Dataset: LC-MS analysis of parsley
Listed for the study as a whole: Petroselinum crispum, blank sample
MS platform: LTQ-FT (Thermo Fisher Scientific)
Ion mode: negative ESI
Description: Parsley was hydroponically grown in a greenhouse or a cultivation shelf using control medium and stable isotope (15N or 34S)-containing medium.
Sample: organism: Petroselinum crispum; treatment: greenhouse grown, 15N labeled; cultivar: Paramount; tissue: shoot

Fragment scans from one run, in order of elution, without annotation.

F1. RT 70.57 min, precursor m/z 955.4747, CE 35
- dominant, above 60% of base peak: 939.4272 869.6511
- major, 25-60%: 851.3337 869.0296 913.4105
- minor, 5-25%: 327.2602 547.1394 545.6990 825.4329 895.2702 849.6028 311.2502 565.2441 741.4683 329.2254 679.4554 697.2387
- trace, below 5%: 527.0919

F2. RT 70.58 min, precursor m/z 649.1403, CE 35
- dominant, above 60% of base peak: 275.0745 607.2563
- major, 25-60%: 276.0968 257.1503
- minor, 5-25%: 373.4276 374.4314 605.1273 628.4768 633.4956 277.1147 590.6471 604.0701 447.3365 396.9034 614.6707 542.5493 258.2184 589.7484

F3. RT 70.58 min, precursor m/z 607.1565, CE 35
- dominant, above 60% of base peak: 565.2650 269.0862 270.0215 271.1309 475.2749
- major, 25-60%: 547.1998
- minor, 5-25%: 473.1658 445.3664 474.2499 564.2297 561.1712 589.2025 487.2990 255.0479 369.2186 571.3938
- trace, below 5%: 457.1866 548.4934

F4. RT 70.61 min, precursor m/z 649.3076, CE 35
- dominant, above 60% of base peak: 605.1871
- minor, 5-25%: 275.0220
- trace, below 5%: 373.3436 257.0786

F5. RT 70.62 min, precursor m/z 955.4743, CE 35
- dominant, above 60% of base peak: 869.3418 939.4468 851.4305
- minor, 5-25%: 547.3904 913.2358 327.3588 849.8909 329.2454 870.1922 895.3582 825.4254
- trace, below 5%: 545.2090 741.3257 546.7787 309.2555

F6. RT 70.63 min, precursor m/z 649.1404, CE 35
- dominant, above 60% of base peak: 274.9921
- major, 25-60%: 276.1082 607.2324
- minor, 5-25%: 374.3562 257.0343 258.1457 277.1328 373.2750 284.9639 631.0121 632.1131 588.6161 596.4540
- trace, below 5%: 213.0947 397.2670 447.2250 314.9975 641.8846

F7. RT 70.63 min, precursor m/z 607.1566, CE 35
- dominant, above 60% of base peak: 565.2625 269.1089 270.1947 271.1788
- major, 25-60%: 475.3034 547.1509
- minor, 5-25%: 564.2014 474.3766 473.5701 457.2617 445.3810 563.2469
- trace, below 5%: 255.2051 526.3954 544.6498 589.2775

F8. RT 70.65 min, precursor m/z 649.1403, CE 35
- dominant, above 60% of base peak: 605.1566
- major, 25-60%: 275.0807
- minor, 5-25%: 373.3519 274.3351 257.1489

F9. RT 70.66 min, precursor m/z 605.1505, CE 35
- dominant, above 60% of base peak: 269.0702
- major, 25-60%: 563.2736 473.1686
- minor, 5-25%: 545.1978
- trace, below 5%: 311.1423 443.1931

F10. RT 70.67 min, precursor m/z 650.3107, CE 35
- dominant, above 60% of base peak: 606.2026 275.0317
- major, 25-60%: 276.1321
- minor, 5-25%: 257.1293 374.2877 373.2410 604.8271
- trace, below 5%: 213.1082

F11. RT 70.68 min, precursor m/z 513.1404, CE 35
- dominant, above 60% of base peak: 349.1644
- major, 25-60%: 469.2361 163.0517
- minor, 5-25%: 495.2817 325.0964 445.4695 453.3718 470.9794 493.1822
- trace, below 5%: 479.2724 467.2015 455.2583 297.1393 429.2534 494.2147

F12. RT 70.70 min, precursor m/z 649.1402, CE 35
- dominant, above 60% of base peak: 605.1805 275.0653
- major, 25-60%: 373.2824
- minor, 5-25%: 257.1053 274.0815
- trace, below 5%: 256.1350 309.1652

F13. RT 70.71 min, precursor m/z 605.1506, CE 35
- dominant, above 60% of base peak: 269.0882
- major, 25-60%: 563.1534 473.1651
- minor, 5-25%: 545.1748 443.2102
- trace, below 5%: 311.1648

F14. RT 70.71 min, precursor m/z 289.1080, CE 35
- dominant, above 60% of base peak: 271.2738 245.0688
- major, 25-60%: 217.2242 201.1715
- minor, 5-25%: 227.1129

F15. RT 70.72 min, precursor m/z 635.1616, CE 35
- dominant, above 60% of base peak: 299.0348
- major, 25-60%: 284.1933
- minor, 5-25%: 593.1868 575.3131 341.1215 285.2050
- trace, below 5%: 617.1277

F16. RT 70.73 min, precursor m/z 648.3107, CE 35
- dominant, above 60% of base peak: 274.0035
- minor, 5-25%: 373.3168 256.1189 588.0732 604.3347 606.3093 564.2350 354.2386
- trace, below 5%: 602.2528 609.5131 275.1644

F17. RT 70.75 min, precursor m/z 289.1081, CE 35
- dominant, above 60% of base peak: 271.1468 245.1891 217.1271
- major, 25-60%: 201.0672
- minor, 5-25%: 227.0718 199.1908 189.1903

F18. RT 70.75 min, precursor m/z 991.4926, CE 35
- dominant, above 60% of base peak: 309.0391
- minor, 5-25%: 947.1171 972.9010 907.1576 880.8827 969.9747 959.6793

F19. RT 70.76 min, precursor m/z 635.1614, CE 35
- dominant, above 60% of base peak: 299.1734
- major, 25-60%: 593.0789 284.1133
- minor, 5-25%: 575.2143 473.0247
- trace, below 5%: 285.0518

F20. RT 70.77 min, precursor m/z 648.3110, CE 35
- dominant, above 60% of base peak: 274.0029
- minor, 5-25%: 256.1782 373.3620 606.1583 564.2637 588.2790 630.3276 604.3328 276.2632 275.0366 602.2620 545.2792 308.0271
- trace, below 5%: 212.1950 615.2400 486.1092

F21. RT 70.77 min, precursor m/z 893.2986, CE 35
- dominant, above 60% of base peak: 875.2423 845.1569
- major, 25-60%: 697.2379 751.2353 717.1738
- minor, 5-25%: 833.5089 849.5481 569.4096 340.9806 747.1563 695.6420 354.0696 857.0656
- trace, below 5%: 699.1525 503.1688 761.4224 489.1737

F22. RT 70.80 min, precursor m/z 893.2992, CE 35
- dominant, above 60% of base peak: 875.1945
- major, 25-60%: 697.0710 845.2187 717.2853
- minor, 5-25%: 747.0823 751.3046 537.0582 857.1251 519.1561 849.5374 646.6152 651.2621 699.2503 823.5095 831.4785
- trace, below 5%: 567.3082 615.3830 795.4664

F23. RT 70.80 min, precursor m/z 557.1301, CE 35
- dominant, above 60% of base peak: 513.0560

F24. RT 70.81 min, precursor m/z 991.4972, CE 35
- dominant, above 60% of base peak: 309.1757
- major, 25-60%: 973.4727 481.7501
- minor, 5-25%: 858.6642 912.8976 605.1606 563.3841 325.1529 665.0021 815.2164 957.6494 929.4537 326.8277 939.6740

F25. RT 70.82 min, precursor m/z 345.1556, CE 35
- dominant, above 60% of base peak: 183.1306 281.0376 160.9942 301.1377
- major, 25-60%: 327.2303
- minor, 5-25%: 299.1333 159.0026 285.1321 113.0331 326.3044 311.3747 342.9060 283.3114
- trace, below 5%: 239.2346

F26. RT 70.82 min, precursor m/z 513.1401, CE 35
- dominant, above 60% of base peak: 349.1222
- major, 25-60%: 469.2345 162.9909
- minor, 5-25%: 467.3390 495.1815 425.1488
- trace, below 5%: 494.5734 437.3651

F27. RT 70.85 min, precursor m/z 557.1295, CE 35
- dominant, above 60% of base peak: 513.1475

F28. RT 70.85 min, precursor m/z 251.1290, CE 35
- dominant, above 60% of base peak: 112.9914 112.0269
- major, 25-60%: 233.1497
- minor, 5-25%: 193.0986 207.0484 217.0361 179.1533 209.1331 234.9438
- trace, below 5%: 98.9935 223.0394

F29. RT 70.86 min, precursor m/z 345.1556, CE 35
- dominant, above 60% of base peak: 183.1537
- major, 25-60%: 327.3239 301.1981 281.1061
- minor, 5-25%: 161.0395 283.1918 101.0047 299.3395 311.3514 261.0605
- trace, below 5%: 309.2954 270.9716 113.0641

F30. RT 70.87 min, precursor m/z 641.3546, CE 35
- dominant, above 60% of base peak: 623.4323
- minor, 5-25%: 597.3377
